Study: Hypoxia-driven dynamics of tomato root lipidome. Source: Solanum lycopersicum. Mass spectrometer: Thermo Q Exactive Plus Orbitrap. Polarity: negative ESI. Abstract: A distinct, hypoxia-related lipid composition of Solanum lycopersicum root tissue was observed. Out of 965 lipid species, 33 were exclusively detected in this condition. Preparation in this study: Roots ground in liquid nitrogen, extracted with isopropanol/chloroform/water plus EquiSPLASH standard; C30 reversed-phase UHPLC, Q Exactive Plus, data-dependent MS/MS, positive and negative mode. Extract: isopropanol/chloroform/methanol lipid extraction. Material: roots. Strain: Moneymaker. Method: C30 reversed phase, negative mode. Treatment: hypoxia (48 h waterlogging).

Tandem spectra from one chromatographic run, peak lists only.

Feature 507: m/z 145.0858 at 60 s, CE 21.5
strong (>30%): 115.9193 145.0858 99.0800 100.9321
medium (5-30%): 116.9194 101.0591 101.9323

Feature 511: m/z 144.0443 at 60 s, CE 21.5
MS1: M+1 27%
strong (>30%): 144.0443 115.9193
medium (5-30%): 100.9321 99.0800

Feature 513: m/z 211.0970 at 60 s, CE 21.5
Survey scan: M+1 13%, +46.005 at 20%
strong (>30%): 167.1067 211.0969

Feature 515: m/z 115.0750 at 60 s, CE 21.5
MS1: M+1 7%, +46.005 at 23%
strong (>30%): 99.9243 115.0751
medium (5-30%): 99.0437 68.9941 97.9300 71.0487

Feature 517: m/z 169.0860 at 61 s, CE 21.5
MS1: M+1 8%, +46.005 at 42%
strong (>30%): 125.0958 169.0860
medium (5-30%): 71.0487

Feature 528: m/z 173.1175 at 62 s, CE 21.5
strong (>30%): 173.1173 99.0073 71.0123 57.0331
medium (5-30%): 59.0123 142.9974 73.0280 112.9866 111.0074 127.1115 72.9916 83.0123 111.0802 129.0908

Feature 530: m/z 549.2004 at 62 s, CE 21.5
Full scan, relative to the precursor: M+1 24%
strong (>30%): 315.1273
medium (5-30%): 112.9842

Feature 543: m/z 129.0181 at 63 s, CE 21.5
strong (>30%): 69.9533 67.0174 57.0330
medium (5-30%): 129.0179 85.0281 101.0593 113.9250

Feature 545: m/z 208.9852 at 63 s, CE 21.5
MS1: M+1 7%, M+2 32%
strong (>30%): 149.0233 179.0275
medium (5-30%): 208.9844 165.0907 137.0233 178.0195 181.0858 124.0156 163.0193 173.0085 142.9977 165.1273

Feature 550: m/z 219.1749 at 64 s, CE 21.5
strong (>30%): 219.1750 129.0181
medium (5-30%): 99.0073 111.0074 85.0281 173.0082 57.0331
weak (<5%): 83.0124 73.0279 173.1175 112.9863 72.9915 163.0323 71.0121

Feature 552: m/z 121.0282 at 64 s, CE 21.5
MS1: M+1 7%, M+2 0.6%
strong (>30%): 121.0281
weak (<5%): 70.9273

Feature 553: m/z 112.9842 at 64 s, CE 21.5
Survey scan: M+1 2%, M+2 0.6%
strong (>30%): 68.9942
medium (5-30%): 112.9842

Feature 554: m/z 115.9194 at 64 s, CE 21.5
strong (>30%): 115.9193
medium (5-30%): 99.9243
weak (<5%): 70.4327

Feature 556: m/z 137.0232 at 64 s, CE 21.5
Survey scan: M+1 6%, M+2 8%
strong (>30%): 137.0231
weak (<5%): 108.0204 93.0329 109.0278

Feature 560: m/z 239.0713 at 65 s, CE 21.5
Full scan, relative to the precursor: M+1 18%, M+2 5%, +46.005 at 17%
strong (>30%): 239.0711
medium (5-30%): 93.0331 195.1383
weak (<5%): 151.1119 221.1182 154.0623 167.1066 223.0285 195.1018 117.0331 85.0278

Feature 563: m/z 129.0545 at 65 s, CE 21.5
strong (>30%): 129.0545 57.0332 99.9244 67.0172

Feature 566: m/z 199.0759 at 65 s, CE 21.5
strong (>30%): 199.0760 93.0331
medium (5-30%): 155.1066
weak (<5%): 101.0596

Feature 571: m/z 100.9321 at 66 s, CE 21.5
strong (>30%): 100.9321
weak (<5%): 84.9345 50.0115 85.0243

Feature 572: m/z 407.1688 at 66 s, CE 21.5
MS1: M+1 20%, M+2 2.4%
strong (>30%): 112.9842
medium (5-30%): 68.9942

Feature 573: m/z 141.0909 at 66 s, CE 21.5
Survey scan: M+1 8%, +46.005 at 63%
strong (>30%): 141.0909
weak (<5%): 99.0801 123.0802

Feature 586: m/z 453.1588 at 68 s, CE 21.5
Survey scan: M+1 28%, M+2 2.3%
strong (>30%): 158.9744
medium (5-30%): 115.9194 69.0436 100.9322

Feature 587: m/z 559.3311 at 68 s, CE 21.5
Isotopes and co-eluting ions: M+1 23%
strong (>30%): 265.1479

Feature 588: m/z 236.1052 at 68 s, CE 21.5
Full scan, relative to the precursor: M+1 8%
strong (>30%): 236.1051
weak (<5%): 192.1156 218.0950

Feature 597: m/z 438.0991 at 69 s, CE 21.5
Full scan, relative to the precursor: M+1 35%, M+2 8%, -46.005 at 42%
strong (>30%): 393.1011 144.9222 115.9193
medium (5-30%): 100.9321 358.0881 99.9243 116.9272 171.9455 320.0728

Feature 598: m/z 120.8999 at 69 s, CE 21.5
strong (>30%): 71.1913

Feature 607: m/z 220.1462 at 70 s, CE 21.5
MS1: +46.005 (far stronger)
strong (>30%): 220.1464
weak (<5%): 187.8880 160.8412 159.8930 177.0907 188.8867 71.0487

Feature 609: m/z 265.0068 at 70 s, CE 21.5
strong (>30%): 96.9584

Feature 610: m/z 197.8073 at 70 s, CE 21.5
strong (>30%): 197.8072
medium (5-30%): 162.8380 160.8410

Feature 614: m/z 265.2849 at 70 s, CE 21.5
strong (>30%): 96.9584

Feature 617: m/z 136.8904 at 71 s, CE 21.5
strong (>30%): 136.8905
weak (<5%): 93.0330
